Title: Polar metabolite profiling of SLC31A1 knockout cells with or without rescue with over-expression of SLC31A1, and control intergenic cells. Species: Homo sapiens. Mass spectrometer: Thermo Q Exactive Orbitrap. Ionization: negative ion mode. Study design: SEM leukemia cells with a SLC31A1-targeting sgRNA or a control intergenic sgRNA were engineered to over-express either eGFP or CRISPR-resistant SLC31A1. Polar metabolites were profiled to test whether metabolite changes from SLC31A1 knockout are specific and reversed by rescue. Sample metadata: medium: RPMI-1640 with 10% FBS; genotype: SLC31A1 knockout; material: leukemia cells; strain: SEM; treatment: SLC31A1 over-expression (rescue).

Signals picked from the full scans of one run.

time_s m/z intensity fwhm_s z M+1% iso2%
212 854.883 3.2e6 22 - - -
212 552.937 2.1e6 13 - - -
212 392.986 1.4e6 35 - - -
212 319.969 1.4e6 15 - - -
212 526.863 1.3e6 21 - - -
212 166.999 1.1e6 14 - - -
212 125.998 8.7e5 10 - - -
212 427.179 4.8e5 6 - - -
212 223.980 4.4e5 5 - - -
212 79.019 3.1e5 6 - - -
213 183.066 2.5e6 14 - - -
213 426.899 1.7e6 17 - - -
213 170.958 1.7e6 25 - - -
213 87.045 1.1e6 13 - - -
213 404.929 8.1e5 15 - - -
213 281.249 3.4e5 10 - - -
215 260.923 3.9e6 11 - - -
215 426.962 3.5e6 22 - - -
215 365.975 3.4e6 27 - - -
215 216.933 2.5e6 10 - - -
215 108.995 9.6e5 8 - - -
215 155.976 9.0e5 10 - - -
215 149.994 7.8e5 8 - - -
215 492.878 7.7e5 9 - - -
215 366.989 7.5e5 7 - - -
215 293.953 6.5e5 22 - - -
215 96.999 6.0e5 13 - - -
215 157.962 4.7e5 11 - - -
215 367.971 4.5e5 14 - - -
215 554.932 4.5e5 11 - - -
215 375.939 4.4e5 6 - - -
215 366.970 3.9e5 10 - - -
217 426.977 2.1e6 19 - - -
217 155.963 1.3e6 24 - - -
217 95.014 9.2e5 10 - - -
217 274.985 7.0e5 9 - - -
217 92.998 4.6e5 8 - - -
218 340.953 3.5e6 36 - - -
218 151.963 3.4e6 37 - - -
218 123.009 3.0e6 33 - - -
218 448.919 2.7e6 19 - - -
218 125.036 1.2e6 17 - - -
218 106.736 1.1e6 29 - - -
218 412.957 1.1e6 16 - - -
218 275.014 4.4e5 3 - - -
219 394.753 5.8e5 5 - - -
220 185.960 2.9e6 32 - - -
220 261.959 2.8e6 17 - - -
220 427.174 5.9e5 19 - - -
220 432.921 5.1e5 13 - - -
221 335.947 5.1e5 13 - - -
221 229.954 1.9e6 15 - - -
221 522.960 1.8e6 10 - - -
221 212.965 1.4e6 14 - - -
221 169.008 8.9e5 14 - - -
221 257.955 8.5e5 11 - - -
223 230.947 3.8e6 35 - - -
223 136.004 3.5e6 43 - - -
223 426.914 3.1e6 28 - - -
223 490.882 3.0e6 3 - - -
223 142.963 3.0e6 33 - - -
223 379.007 1.9e6 6 - - -
223 394.923 1.9e6 4 - - -
223 168.966 1.5e6 30 - - -
223 152.983 1.4e6 11 - - -
223 92.014 1.1e6 29 - - -
223 306.971 1.0e6 5 - - -
223 257.871 9.9e5 10 - - -
223 495.894 5.6e5 10 - - -
225 618.955 1.6e6 11 - - -
225 94.996 1.1e6 10 - - -
226 153.988 2.7e6 10 - - -
226 844.891 1.8e6 14 - - -
226 109.983 1.2e6 10 - - -
228 156.966 3.1e6 21 - - -
228 490.882 2.9e6 5 - - -
228 384.943 2.5e6 32 - - -
228 127.976 1.8e6 21 - - -
228 302.967 1.7e6 6 - - -
228 187.960 1.4e6 24 - - -
228 308.960 1.3e6 25 - - -
228 230.962 1.0e6 6 - - -
228 198.002 9.7e5 6 - - -
228 417.950 9.3e5 8 - - -
229 82.996 3.6e6 38 - - -
229 824.909 3.5e6 22 - - -
229 138.968 3.1e6 29 - - -
229 217.986 2.3e6 5 - - -
229 291.949 1.1e6 17 - - -
229 275.013 9.7e5 8 - - -
231 128.964 2.9e6 27 - - -
231 372.957 1.4e6 9 - - -
231 105.022 1.4e6 22 - - -
231 310.977 1.2e6 5 - - -
231 343.967 1.1e6 8 - - -
232 261.989 9.7e5 5 - - -
234 395.007 1.7e6 6 - - -
234 494.891 2.7e6 19 - - -
234 258.028 1.8e6 5 - - -
234 258.008 1.6e6 3 - - -
235 395.053 1.3e6 10 - - -
236 394.759 2.6e6 14 - - -
236 138.002 2.4e6 17 - - -
236 814.917 1.9e6 13 - - -
237 117.019 3.8e6 10 - - -
237 243.990 1.8e6 3 - - -
237 306.962 1.2e6 6 - - -
237 231.954 1.1e6 8 - - -
239 395.022 1.8e6 5 - - -
239 394.893 1.5e6 10 - - -
242 310.977 2.1e6 14 - - -
242 212.984 3.4e6 10 - - -
242 184.022 3.1e6 11 - - -
242 197.480 2.6e6 10 - - -
242 259.963 1.7e6 3 - - -
243 261.989 4.8e5 6 - - -
244 181.992 3.5e6 30 - - -
244 229.016 1.7e6 13 - - -
245 214.995 2.8e6 13 - - -
246 258.029 1.6e6 6 - - -
247 225.997 3.0e6 16 - - -
247 111.994 3.0e6 25 - - -
247 134.007 2.9e6 21 - - -
247 258.999 2.8e6 7 - - -
247 88.106 1.4e6 6 - - -
247 275.013 1.2e6 8 - - -
247 230.962 1.2e6 5 - - -
248 154.993 3.1e6 27 - - -
248 168.984 2.3e6 30 - - -
250 257.869 3.9e6 10 - - -
250 201.021 2.5e6 10 - - -
250 257.935 2.2e6 6 - - -
250 168.046 1.8e6 8 - - -
250 306.962 1.6e6 6 - - -
252 202.987 2.6e6 6 - - -
253 395.174 3.5e6 29 - - -
253 256.974 3.1e6 13 - - -
253 179.995 2.8e6 8 - - -
253 200.013 2.8e6 16 - - -
253 394.751 2.6e6 6 - - -
254 309.993 6.6e5 6 - - -
255 259.963 2.1e6 13 - - -
255 395.015 1.9e6 11 - - -
255 263.991 1.6e6 6 - - -
256 395.995 2.1e6 13 - - -
256 212.984 3.8e6 21 - - -
256 156.001 3.0e6 10 - - -
256 258.020 2.2e6 3 - - -
258 257.956 2.4e6 4 - - -
258 241.974 1.8e6 13 - - -
259 395.007 3.1e6 14 - - -
259 261.633 1.7e6 105 - - -
259 230.995 3.0e6 4 - - -
259 205.974 2.3e6 8 - - -
261 111.994 3.8e6 16 - - -
261 201.001 3.7e6 24 - - -
261 112.987 2.4e6 6 - - -
261 243.990 1.8e6 6 - - -
263 257.960 3.7e6 5 - - -
263 286.972 1.5e6 6 - - -
263 275.013 1.5e6 3 - - -
263 243.985 1.4e6 5 - - -
264 310.977 2.3e6 14 - - -
264 302.014 1.5e6 6 - - -
266 225.997 3.4e6 3 - - -
266 174.002 3.4e6 10 - - -
267 257.869 3.9e6 12 - - -
267 198.002 3.2e6 11 - - -
267 226.009 2.0e6 6 - - -
269 214.987 3.6e6 6 - - -
269 112.987 2.8e6 10 - - -
269 262.983 2.3e6 5 - - -
269 258.028 2.1e6 5 - - -
269 259.966 2.0e6 6 - - -
269 259.963 2.0e6 5 - - -
271 395.180 3.4e6 21 - - -
271 229.016 3.0e6 8 - - -
271 233.986 2.5e6 6 - - -
271 309.993 1.5e6 6 - - -
272 258.094 3.7e6 11 - - -
272 395.995 3.3e6 13 - - -
272 306.962 3.2e6 12 - - -
272 395.039 2.3e6 4 - - -
272 302.014 1.9e6 6 - - -
272 395.045 1.5e6 5 - - -
274 138.992 3.1e6 6 - - -
275 335.017 2.1e6 6 - - -
280 156.996 3.5e6 11 - - -
280 258.999 2.7e6 5 - - -
280 258.028 2.2e6 8 - - -
280 263.991 1.4e6 6 - - -
281 395.053 2.6e6 5 - - -
282 305.978 2.7e6 17 - - -
282 78.905 2.0e6 6 - - -
283 261.625 1.4e6 105 - - -
283 813.923 3.9e6 13 - - -
285 257.869 2.9e6 8 - - -
285 241.975 2.6e6 4 - - -
285 229.016 2.4e6 7 - - -
285 416.947 2.1e6 11 - - -
285 309.993 1.7e6 5 - - -
285 302.014 1.6e6 6 - - -
287 394.752 3.9e6 18 - - -
287 228.008 2.4e6 20 - - -
287 258.025 2.2e6 8 - - -
288 134.007 3.7e6 17 - - -
288 257.937 3.2e6 5 - - -
288 306.841 1.3e6 8 - - -
290 164.018 3.5e6 24 - - -
291 307.130 6.7e5 6 - - -
291 201.002 2.9e6 6 - - -
292 395.023 1.8e6 13 - - -
292 258.999 1.1e6 6 - - -
293 259.970 3.6e6 8 - - -
294 395.995 2.9e6 13 - - -
294 257.870 2.9e6 7 - - -
294 226.009 1.8e6 5 - - -
296 230.995 2.8e6 5 - - -
298 243.990 3.8e6 8 - - -
298 259.963 2.1e6 8 - - -
298 112.987 1.9e6 10 - - -
299 395.941 3.7e6 5 - - -
299 88.108 2.0e6 6 - - -
301 226.010 2.3e6 5 - - -
302 348.012 2.6e6 54 - - -
304 257.956 1.7e6 6 - - -
304 307.130 6.0e5 11 - - -
304 258.004 3.8e6 6 - - -
306 88.107 3.2e6 38 - - -
306 256.974 2.5e6 5 - - -
307 257.959 3.7e6 23 - - -
307 123.986 2.4e6 6 - - -
308 395.031 2.8e6 17 - - -
309 225.997 3.1e6 8 - - -
309 395.053 2.5e6 6 - - -
309 229.016 1.9e6 8 - - -
310 164.989 3.7e6 10 - - -
310 395.941 3.6e6 10 - - -
310 228.008 2.7e6 12 - - -
311 395.995 3.3e6 25 - - -
312 258.999 1.9e6 5 - - -
313 307.000 2.7e6 87 - - -
313 395.989 2.0e6 10 - - -
313 395.023 1.8e6 10 - - -
315 88.105 3.9e6 48 - - -
315 245.982 3.4e6 3 - - -
315 123.994 3.4e6 16 - - -
315 201.002 3.2e6 25 - - -
315 156.996 2.6e6 6 - - -
315 139.023 2.4e6 6 - - -
315 243.990 2.1e6 5 - - -
317 394.915 3.7e6 16 - - -
317 124.987 3.3e6 25 - - -
318 217.987 3.7e6 14 - - -
318 261.989 1.7e6 6 - - -
318 263.992 1.4e6 10 - - -
318 262.998 1.4e6 5 - - -
320 256.974 2.8e6 13 - - -
321 302.015 7.2e5 10 - - -
321 395.015 3.0e6 10 - - -
321 257.952 2.4e6 4 - - -
323 78.906 1.7e6 19 - - -
325 395.941 3.3e6 10 - - -
325 306.962 2.7e6 6 - - -
326 394.885 2.2e6 6 - - -
326 226.009 2.2e6 9 - - -
326 305.979 1.7e6 10 - - -
327 256.974 2.4e6 13 - - -
328 177.979 3.9e6 8 - - -
328 162.002 3.4e6 13 - - -
328 245.982 2.6e6 16 - - -
328 394.877 2.1e6 10 - - -
328 257.936 1.9e6 3 - - -
329 395.182 2.1e6 8 - - -
329 243.990 1.8e6 6 - - -
331 212.984 3.0e6 8 - - -
331 310.977 2.9e6 7 - - -
333 258.004 3.3e6 16 - - -
333 134.007 3.1e6 6 - - -
333 156.001 3.1e6 13 - - -
333 257.956 2.4e6 10 - - -
333 164.989 2.3e6 8 - - -
333 258.027 1.6e6 5 - - -
334 123.994 3.1e6 8 - - -
334 258.092 3.0e6 25 - - -
334 225.997 2.6e6 7 - - -
334 199.018 2.3e6 22 - - -
334 120.999 2.1e6 21 - - -
335 395.169 1.2e6 13 - - -
336 181.992 2.7e6 6 - - -
336 395.037 1.5e6 5 - - -
336 345.002 1.2e6 10 - - -
337 167.005 2.6e6 14 - - -
337 84.331 1.6e6 38 - - -
337 432.921 1.2e6 3 - - -
339 335.017 3.3e6 13 - - -
339 148.994 3.0e6 43 - - -
339 395.995 2.2e6 6 - - -
339 126.986 1.8e6 17 - - -
339 372.957 1.1e6 8 - - -
339 395.055 1.1e6 10 - - -
339 289.029 1.0e6 17 - - -
339 394.777 9.3e5 3 - - -
339 229.010 9.2e5 7 - - -
339 343.967 7.7e5 13 - - -
341 178.992 3.8e6 46 - - -
341 196.040 2.0e6 21 - - -
341 187.022 1.6e6 30 - - -
341 225.034 1.3e6 15 - - -
341 426.955 9.6e5 12 - - -
341 367.006 9.5e5 8 - - -
341 244.008 6.3e5 5 - - -
342 170.020 2.2e6 14 - - -
342 200.998 1.8e6 95 - - -
342 176.056 1.8e6 43 - - -
342 95.980 1.3e6 22 - - -
342 218.023 1.1e6 24 - - -
342 349.014 7.7e5 6 - - -
342 271.045 7.0e5 8 - - -
342 472.944 6.6e5 10 - - -
342 274.006 5.6e5 14 - - -
344 80.965 2.9e6 22 - - -
344 84.332 1.8e6 35 - - -
344 274.998 1.3e6 19 - - -
344 394.916 1.2e6 3 - - -
344 109.041 7.4e5 8 - - -
344 230.995 5.4e5 8 - - -
345 320.007 9.5e5 10 - - -
345 161.036 2.2e6 33 - - -
345 394.900 6.0e5 8 - - -
347 293.176 1.8e6 43 - - -
347 245.030 1.7e6 25 - - -
347 255.233 1.6e6 38 - - -
347 136.040 1.5e6 21 - - -
347 394.923 1.3e6 13 - - -
347 229.993 6.0e5 5 - - -
347 297.883 4.9e5 6 - - -
348 494.891 2.0e6 13 - - -
348 321.001 6.6e5 21 - - -
348 76.970 2.2e6 16 - - -
348 100.986 1.1e6 5 - - -
348 271.046 6.3e5 12 - - -
348 303.045 5.4e5 4 - - -
348 237.067 5.1e5 11 - - -
348 283.264 4.9e5 35 - - -
350 218.028 1.3e6 27 - - -
350 278.012 1.3e6 16 - - -
350 247.026 1.0e6 16 - - -
350 762.965 8.4e5 32 - - -
350 366.971 5.6e5 61 - - -
350 84.443 5.3e5 14 - - -
352 365.993 1.7e6 37 - - -
352 275.001 1.3e6 16 - - -
352 363.017 9.4e5 27 - - -
352 152.985 4.4e5 8 - - -
352 197.983 4.3e5 6 - - -
352 293.024 4.0e5 10 - - -
352 595.975 3.6e5 22 - - -
352 399.960 3.1e5 6 - - -
353 275.029 1.0e6 18 - - -
353 594.981 8.4e5 28 - - -
353 395.179 6.6e5 21 - - -
353 311.995 4.7e5 10 - - -
353 116.072 4.4e5 17 - - -
353 307.003 4.3e5 5 - - -
353 322.980 4.1e5 37 - - -
353 425.989 3.8e5 9 - - -
353 165.997 3.4e5 8 - - -
355 364.999 2.8e6 30 - - -
355 166.054 1.1e6 44 - - -
355 123.009 6.9e5 25 - - -
355 291.008 5.6e5 5 - - -
355 88.988 4.8e5 8 - - -
356 780.948 1.2e6 32 - - -
356 395.941 7.0e5 8 - - -
356 109.041 5.9e5 13 - - -
356 185.987 4.5e5 14 - - -
356 256.237 4.4e5 11 - - -
356 80.890 3.7e5 13 - - -
356 758.996 3.5e5 8 - - -
358 288.918 1.8e6 73 - - -
358 80.780 1.1e6 24 - - -
358 80.779 8.2e5 29 - - -
358 462.918 7.8e5 32 - - -
358 245.971 5.1e5 9 - - -
358 150.002 4.3e5 14 - - -
358 164.072 4.1e5 13 - - -
358 394.908 4.0e5 10 - - -
358 395.030 3.4e5 8 - - -
360 593.978 3.1e6 31 - - -
360 426.955 1.3e6 17 1 17 -
360 303.045 5.3e5 4 - - -
360 248.019 4.5e5 11 - - -
360 363.024 3.9e5 14 - - -
361 106.041 6.2e5 30 - - -
361 154.003 6.1e5 8 - - -
361 586.983 4.6e5 21 - - -
361 440.971 4.5e5 16 - - -
361 95.014 4.1e5 8 - - -
361 275.033 3.6e5 11 - - -
